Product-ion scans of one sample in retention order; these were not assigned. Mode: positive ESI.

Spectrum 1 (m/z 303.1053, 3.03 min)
strong (>30%): 303.1048
weak (<5%): 285.1481 271.0805 243.1386 243.1122 213.1287 176.9438 161.0701 159.0662 157.1016 145.1014 119.0858 115.0391 111.0443 109.0650 105.0694 99.0442 95.0856 91.0545 85.0282 83.0495

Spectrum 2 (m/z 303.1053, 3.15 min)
strong (>30%): 303.1049
weak (<5%): 285.1571 285.1170 271.0787 257.1544 244.8609 243.1366 243.1132 221.7914 171.1169 171.0994 169.0494 163.8640 159.0664 159.0580 157.1015 151.0750 147.0436 142.0860 130.0869 111.0441 109.0649 107.0854 106.0274 99.0441 84.0445 83.0492 81.0701

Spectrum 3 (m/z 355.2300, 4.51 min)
strong (>30%): 338.1617 337.1263 319.1552 319.1178 301.1441 291.1233 277.1074 273.1487 273.1132 263.1283 245.1167 231.1384 231.1018 229.1234 217.1225 203.1069 199.1121 189.0918 175.1121 173.0965 161.0966 145.1015 135.0807 119.0857 109.0649 89.0598 83.0492 81.0700

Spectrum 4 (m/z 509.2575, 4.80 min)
strong (>30%): 492.1975 447.3481 283.1317 276.1207 225.1274 201.0919 187.0757 183.1171 175.0752 173.0963 165.0545 147.0810 145.1015 145.0647 135.0805 133.1010 123.0805 121.0647 109.0648 107.0858 107.0492 105.0702 97.0650 95.0857 95.0492 86.0965 81.0701 79.0544

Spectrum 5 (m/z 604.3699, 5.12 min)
strong (>30%): 604.3666
medium (5-30%): 586.3583 568.3516 550.3338 447.3456 262.1658 244.1544 226.1434 195.1011 191.1073 181.0862 175.0750 173.0959 167.1065 155.0707 153.0549 149.0963 145.1013 141.0913 139.1121 139.0755 123.0806 123.0436 121.1015 109.0649 107.0856 95.0857 95.0492

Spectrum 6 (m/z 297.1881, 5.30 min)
strong (>30%): 297.1894
medium (5-30%): 279.1236 251.1276 237.1680 233.1176 219.1012 205.1229 201.0918 198.1203 191.1072 187.1114 177.0913 173.0959 147.1171 145.1013 133.1012 127.0213 123.0803 121.1011 109.1013 109.0648 107.0857 105.0700 101.0599 95.0856 93.0699 83.0493 81.0701

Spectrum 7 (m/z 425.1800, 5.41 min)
strong (>30%): 425.1780 408.1675 407.1729 390.1581 389.1614 361.1674 347.1517 343.1547 329.1386 315.1594 301.1443 283.1330 241.1226 227.1071 173.0966 109.0648 105.0702
medium (5-30%): 357.1341 311.1279 287.1284 273.1122 255.1390 229.1221 213.1276 177.0912 159.0807 135.0804 95.0492

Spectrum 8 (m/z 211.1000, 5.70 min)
strong (>30%): 149.0598 105.0336

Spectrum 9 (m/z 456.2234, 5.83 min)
strong (>30%): 447.3478 439.1498 421.1869 421.1465 407.1272 403.1784 403.1364 393.1501 389.1172 375.1858 375.1404 371.1498 361.1668 361.1272 357.1705 343.1527 343.1235 329.1384 325.1440 315.1590 315.1226 301.1435 297.1489 287.1287 283.1331 269.1182 241.1227 184.0736

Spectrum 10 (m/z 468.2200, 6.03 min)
strong (>30%): 451.2104 447.3496 433.1953 433.1446 419.1786 415.1782 405.2002 401.1644 391.1752 387.1851 387.1436 383.1502 373.1679 373.1275 369.1712 355.1563 355.1178 341.1761 341.1393 327.1598 313.1431 309.1491 295.1328 285.1125 267.1378 253.1225 215.1073 109.0650

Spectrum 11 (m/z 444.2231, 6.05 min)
strong (>30%): 444.2289 426.2294 409.1874 409.1398 395.1783 395.1336 391.1799 391.1294 381.1503 377.1633 377.1183 363.1798 363.1424 359.1499 349.1651 349.1278 335.1492 331.1545 331.1168 317.1387 313.1430 303.1227 285.1486 275.1279 271.1325 257.1176 117.0548 89.0598

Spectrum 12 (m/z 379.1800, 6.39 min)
strong (>30%): 379.1745 361.1653 347.1572 315.1604 315.1322 301.1438 297.1488 283.1075 269.1542 255.1387 241.0974
medium (5-30%): 343.1547 333.1703 329.1390 319.1558 287.1640 287.1352 283.1342 273.1496 259.1325 255.1118 241.1231 227.1059 213.1282 199.1125 195.1172 171.1169 157.1016

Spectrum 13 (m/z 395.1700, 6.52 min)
strong (>30%): 395.1667 377.1577 359.1869 359.1490 345.1337 335.1494 331.1544 317.1388 313.1432 303.1565 303.1235 299.1645 299.1276 289.1440 285.1488 285.1127 271.1332 257.1536 257.1181 243.1386 229.1223 225.1279 215.1072 213.1272 211.1114 173.0964 171.1170 107.0857

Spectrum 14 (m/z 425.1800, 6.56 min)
strong (>30%): 425.1780 407.1643 393.1521 390.1604 389.1553 375.1420 361.1644 357.1706 347.1492 329.1754 329.1383 315.1225 301.1432 297.1484 287.1277 283.1330 269.1175 255.1397 245.1164 241.1231 229.1223 227.1076 199.1114 185.0964 175.1124 157.1015 119.0856 109.0650

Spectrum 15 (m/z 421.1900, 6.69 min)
strong (>30%): 421.1900 273.0932
medium (5-30%): 403.1725 389.1617 385.1590 361.1643 357.1703 343.1551 329.1750 325.1430 311.1284 301.1433 297.1482 283.1691 283.1331 265.1223 255.1380 241.1231 183.1174 177.0917 135.0805 119.0856 117.0550 109.0649 99.0441 95.0492 93.0700 89.0597

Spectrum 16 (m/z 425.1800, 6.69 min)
strong (>30%): 425.1751 407.1642 393.1519 375.1400 361.1646 347.1498 329.1384 315.1596 315.1222 301.1438 297.1487 287.1288 283.1331 269.1173 259.1336 255.1388 245.1172 241.1224 229.1228 227.1075 217.1226 213.1275 213.0915 199.1122 173.0963 171.1170 119.0859 109.0649

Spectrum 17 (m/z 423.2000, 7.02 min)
strong (>30%): 405.1957 391.1799 387.1806 373.1666 359.1902 355.1546 345.1707 331.1543 327.1596 313.1441 309.1487 299.1636 285.1489 281.1534 271.1331 267.1388 253.1237 229.1233 225.1279 213.1282 187.1121 173.0963 171.1170 133.1014 123.0806 119.0857 105.0703 99.0442

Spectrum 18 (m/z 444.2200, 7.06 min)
strong (>30%): 409.1880 395.1726 391.1754 377.1986 377.1599 363.1813 363.1458 359.1488 349.1653 349.1275 345.1338 335.1493 331.1543 317.1389 313.1429 303.1595 299.1283 289.1437 275.1283 271.1334 253.1248 243.1389 233.1174 229.1227 215.1076 173.0968 117.0913 99.0440

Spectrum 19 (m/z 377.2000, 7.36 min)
strong (>30%): 377.1976 359.1857 345.1704 327.1601 313.1800 299.1643 299.1276 285.1487 281.1538 271.1680 271.1329 267.1382 253.1229 243.1377 239.1436 225.1274 211.1479 211.1129 183.1175 173.0960 157.1012
medium (5-30%): 317.1405 257.1173 239.1078 229.1220 197.1327 171.1173 161.0965

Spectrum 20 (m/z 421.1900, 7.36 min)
strong (>30%): 421.1847
medium (5-30%): 403.1703 389.1656 371.1447 361.1612 343.1556 329.1756 329.1405 325.1426 311.1646 311.1285 301.1445 297.1490 283.1334 255.1389 225.1285 223.1126 215.1078 213.1279 199.1122 173.0958 157.1013 133.1013 123.0809 119.0855 117.0548 107.0856 105.0699

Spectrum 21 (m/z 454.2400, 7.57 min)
strong (>30%): 447.3478 437.1822 419.2180 419.1703 405.2008 405.1549 401.1976 387.1873 387.1375 377.1573 373.2032 369.1719 359.1858 359.1490 341.1771 341.1393 327.1605 327.1234 317.1396 313.1450 299.1654 299.1288 281.1542 257.1167 173.0958 156.0322 99.0442 93.0697

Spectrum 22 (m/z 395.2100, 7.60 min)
strong (>30%): 395.2086 377.1990 363.1846 345.1707 327.1598 317.1756 317.1386 303.1590 299.1641 299.1275 285.1486 285.1128 271.1653 271.1331 257.1542 257.1173 243.1379 233.1180 229.1228 225.1283 215.1073 211.1124 197.0973 187.1115 173.0959 171.1170 145.1012 93.0700

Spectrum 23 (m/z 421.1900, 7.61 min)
strong (>30%): 421.1841
medium (5-30%): 403.1675 389.1584 343.1552 329.1388 325.1751 325.1467 315.1592 311.1642 311.1281 301.1450 297.1491 283.1341 269.1520 269.1200 255.1389 227.1078 223.1127 203.1066 199.1117 197.1327 173.0958 171.1166 145.1011 135.0802 119.0856 109.0648 107.0860

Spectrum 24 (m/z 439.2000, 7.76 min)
strong (>30%): 439.1955 329.1380 301.1430 283.1333 269.1176 241.1240 133.1016 107.0858 101.0599
medium (5-30%): 389.1567 343.1539 329.1750 287.1283 231.1013 227.1079 199.1119 189.0917 187.1120 177.0909 157.1010 145.1016 135.0810 123.0806 119.0859 109.0649 95.0855 95.0492 81.0701

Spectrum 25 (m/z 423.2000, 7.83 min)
strong (>30%): 405.1896 391.1748 373.1658 345.1699 331.1533 327.1589 313.1433 299.1646 285.1485 271.1331 267.1376 253.1227 243.1385 239.1447 239.1078 229.1243 225.1279 215.1070 183.1171 177.0912 159.1175 157.1014 145.1012 135.0804 123.0806 119.0857 109.0650 107.0857

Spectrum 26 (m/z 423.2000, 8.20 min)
strong (>30%): 405.1859 391.1731 373.1625 345.1698 331.1540 313.1430 299.1642 295.1326 285.1492 271.1334 267.1382 257.1169 243.1019 239.1440 225.1290 197.0970 183.1167 173.0965 159.0814 157.1017 145.1016 135.0807 133.1012 119.0854 109.0648 107.0857 93.0702 83.0495

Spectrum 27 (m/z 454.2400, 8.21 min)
strong (>30%): 447.3452 437.2274 419.2139 419.1663 405.1978 405.1520 401.1927 387.1809 377.1595 373.2054 373.1607 369.1689 359.1855 345.1699 341.1753 327.1594 327.1221 313.1795 313.1437 309.1480 299.1640 299.1280 295.1690 285.1477 281.1534 271.1331 253.1226 229.1224

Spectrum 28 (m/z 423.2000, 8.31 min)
strong (>30%): 423.2059 405.1901 391.1741 373.1649 345.1700 331.1546 313.1433 285.1481 271.1335 267.1378 257.1539 253.1227 243.1373 225.1277 197.1320 179.1068 171.1169 159.0807 135.0804 107.0857 105.0699
medium (5-30%): 327.1596 239.1431 215.1074 180.1107 161.0963 133.1012 119.0858

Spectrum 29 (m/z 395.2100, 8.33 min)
strong (>30%): 395.2116 377.1977 363.1833 359.1856 345.1703 327.1590 317.1756 303.1590 299.1644 285.1483 271.1689 257.1536 257.1176 243.1381 239.1435 229.1230 225.1272 215.1072 197.1324 161.0965 145.1014 133.1014 119.0857 115.0755 109.0650 107.0854 101.0598 99.0440

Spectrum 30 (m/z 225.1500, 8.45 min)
strong (>30%): 100.1120
medium (5-30%): 225.1494 143.1178 83.0856

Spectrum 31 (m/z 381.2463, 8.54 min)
strong (>30%): 381.2468
medium (5-30%): 331.1549 303.1591 289.1443 285.1488 271.1331 243.1382 205.1591 177.1275 171.1168 161.1327 159.1170 157.1015 147.0807 145.1013 133.1013 131.0856 123.0805 121.1013 121.0650 119.0857 109.0649 107.0855 105.0700 95.0856 93.0700 81.0701 79.0544

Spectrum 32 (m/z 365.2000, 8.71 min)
strong (>30%): 365.1955 347.1852 333.1692 315.1585 301.1795 297.1484 287.1639 273.1484 269.1534 259.1346 255.1381 245.1539 245.1172 227.1430 227.1079 217.1226 199.1115 187.1120 185.1325 185.0960 173.0963 171.1169 159.1171 157.1014 145.1014 133.1013 119.0860 107.0855

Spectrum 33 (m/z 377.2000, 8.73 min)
strong (>30%): 377.1951 359.1857 345.1704 327.1591 299.1640 285.1481 267.1381 225.1280 133.1011 119.0856
medium (5-30%): 317.1751 271.1675 253.1593 243.1375 239.1435 215.1071 211.1476 211.1122 199.1121 197.1327 183.1171 159.1171 145.1008 109.0651 107.0858 105.0699 93.0698 81.0700

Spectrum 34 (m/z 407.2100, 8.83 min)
strong (>30%): 407.2085 389.1966 375.1815 357.1708 329.1759 315.1595 311.1654 297.1495 269.1530 269.1187 241.1231 213.1263 171.1169 157.1014 133.1013 95.0855
medium (5-30%): 255.1395 237.1288 227.1078 215.1080 209.1329 175.1124 161.0963 143.0863 119.0856 109.0651 107.0859 93.0699

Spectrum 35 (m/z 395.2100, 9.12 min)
strong (>30%): 395.2154 378.1985 363.1813 345.1694 317.1747 303.1591 299.1644 285.1491 271.1332 257.1548 243.1381 239.1438 229.1238 225.1273 197.1316 187.1117 159.1173 151.0754 147.0805 145.1010 133.1020 129.0186 119.0855 109.0650 107.0855 105.0700 95.0855 81.0701

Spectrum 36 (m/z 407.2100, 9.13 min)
strong (>30%): 407.2055
medium (5-30%): 389.1944 375.1805 357.1697 347.1859 329.1754 315.1590 311.1638 301.1431 297.1484 269.1533 255.1379 251.1432 227.1424 227.1072 171.1167 159.1169 145.1015 135.0808 133.1012 121.1011 119.0857 109.0648 107.0856 97.0650 95.0855 93.0703 81.0704

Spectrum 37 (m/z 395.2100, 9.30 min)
strong (>30%): 395.2142 363.1794 345.1702 331.1540 317.1752 313.1431 303.1590 299.1641 285.1487 271.1328 267.1389 257.1538 243.1381 229.1233 225.1291 215.1069 211.1126 186.0845 173.0963 157.1012 151.0966 145.1011 135.0804 133.1014 119.0858 107.0857 105.0700 95.0855

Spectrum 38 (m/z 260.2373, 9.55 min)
strong (>30%): 260.2373
medium (5-30%): 130.0217 129.0183
weak (<5%): 186.0844 185.0813

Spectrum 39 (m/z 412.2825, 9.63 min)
strong (>30%): 395.2098 394.3092 377.1927 369.2414 363.1805 345.2067 345.1700 335.1855 331.1548 317.1748 303.1594 299.1646 285.1490 275.1646 267.1378 257.1539 243.1383 225.1275 159.1172 157.0864 135.0807 134.0815 119.0857 107.0857 95.0857 85.1014 81.0702 75.0444

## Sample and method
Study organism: Coral reef
Material: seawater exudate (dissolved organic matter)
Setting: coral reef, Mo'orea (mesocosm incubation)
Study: IIN - Coral Reef Metabolites Moorea
Tags: GNPS, iin, coral reef, Moorea
